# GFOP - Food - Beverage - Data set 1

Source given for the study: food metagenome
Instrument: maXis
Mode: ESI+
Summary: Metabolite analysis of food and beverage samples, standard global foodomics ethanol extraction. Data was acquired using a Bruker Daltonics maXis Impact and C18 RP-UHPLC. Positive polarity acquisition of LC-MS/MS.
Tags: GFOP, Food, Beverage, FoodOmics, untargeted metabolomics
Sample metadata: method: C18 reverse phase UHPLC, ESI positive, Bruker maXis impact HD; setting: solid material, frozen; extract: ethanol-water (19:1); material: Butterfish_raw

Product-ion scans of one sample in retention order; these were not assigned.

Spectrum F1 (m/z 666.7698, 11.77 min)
"m/z","Abundance"
"409.276","39"
"447.294","53"
"495.268","79"
"496.835","44"
"505.339","63"
"551.334","44"
"552.334","45"
"651.445","50"
"651.776","81"
"666.771","1000"

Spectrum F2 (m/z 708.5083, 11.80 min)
"m/z","Abundance"
"495.268","598"
"496.268","223"
"551.330","776"
"552.331","448"
"607.392","1000"
"608.396","447"
"663.455","829"
"664.458","496"
"665.460","112"
"705.460","92"

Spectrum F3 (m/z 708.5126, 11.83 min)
"m/z","Abundance"
"495.267","698"
"496.271","228"
"551.329","930"
"552.331","413"
"607.391","981"
"608.396","410"
"609.404","126"
"663.455","1000"
"664.457","387"
"708.512","133"

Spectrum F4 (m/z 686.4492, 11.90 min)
"m/z","Abundance"
"87.045","33"
"417.247","21"
"423.266","30"
"481.306","29"
"670.783","46"
"671.115","43"
"671.441","32"
"683.438","31"
"684.424","21"
"686.451","1000"

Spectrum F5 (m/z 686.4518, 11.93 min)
"m/z","Abundance"
"417.250","25"
"481.319","28"
"510.832","20"
"533.342","19"
"670.783","35"
"671.117","67"
"671.465","33"
"683.435","21"
"684.400","19"
"686.451","1000"

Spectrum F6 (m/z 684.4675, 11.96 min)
"m/z","Abundance"
"359.202","464"
"394.240","409"
"423.265","1000"
"467.309","614"
"559.532","532"
"568.877","418"
"615.493","845"
"670.780","832"
"671.114","982"
"684.468","436"

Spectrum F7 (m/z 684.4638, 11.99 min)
"m/z","Abundance"
"186.124","448"
"380.245","416"
"394.245","292"
"438.292","281"
"447.295","334"
"559.522","406"
"615.495","1000"
"616.502","278"
"671.119","292"
"671.447","302"

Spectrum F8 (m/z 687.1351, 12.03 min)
"m/z","Abundance"
"135.002","16"
"438.281","21"
"467.315","24"
"496.322","20"
"563.379","15"
"563.468","20"
"670.791","16"
"671.119","17"
"685.430","75"
"687.136","1000"

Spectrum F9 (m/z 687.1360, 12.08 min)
"m/z","Abundance"
"380.240","14"
"409.261","16"
"438.285","12"
"615.498","15"
"616.508","34"
"685.433","41"
"687.135","1000"

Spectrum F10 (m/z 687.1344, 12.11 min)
"m/z","Abundance"
"87.044","17"
"380.245","16"
"389.255","16"
"615.497","20"
"616.497","22"
"617.500","17"
"670.776","24"
"671.114","19"
"685.436","112"
"687.137","1000"

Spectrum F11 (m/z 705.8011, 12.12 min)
"m/z","Abundance"
"417.247","34"
"475.287","38"
"686.806","44"
"687.136","58"
"690.459","71"
"705.799","1000"

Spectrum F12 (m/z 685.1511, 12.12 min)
"m/z","Abundance"
"467.309","287"
"496.326","314"
"615.499","1000"
"616.497","539"
"682.550","382"
"683.568","263"

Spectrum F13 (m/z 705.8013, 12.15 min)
"m/z","Abundance"
"417.242","48"
"452.280","42"
"533.338","39"
"591.354","42"
"687.135","44"
"687.461","49"
"690.136","53"
"690.465","46"
"690.793","37"
"705.802","1000"

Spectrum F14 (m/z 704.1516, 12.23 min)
"m/z","Abundance"
"417.242","431"
"423.266","1000"
"649.402","475"
"690.127","453"
"690.462","978"
"690.798","520"
"691.138","453"
"701.526","900"
"702.535","597"

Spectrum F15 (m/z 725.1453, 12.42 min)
"m/z","Abundance"
"423.263","49"
"510.335","45"
"685.444","64"
"706.164","86"
"706.477","91"
"725.148","1000"

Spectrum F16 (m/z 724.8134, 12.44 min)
"m/z","Abundance"
"423.763","73"
"481.314","51"
"686.431","52"
"706.148","95"
"706.491","55"
"706.816","61"
"709.467","79"
"710.148","49"
"722.485","58"
"724.811","1000"

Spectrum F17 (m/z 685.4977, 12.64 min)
"m/z","Abundance"
"617.511","1000"
"618.515","491"
"619.520","46"
"683.435","74"

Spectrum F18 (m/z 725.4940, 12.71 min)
"m/z","Abundance"
"380.247","51"
"685.440","56"
"725.496","1000"

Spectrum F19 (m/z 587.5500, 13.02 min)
"m/z","Abundance"
"90.977","36"
"587.549","1000"
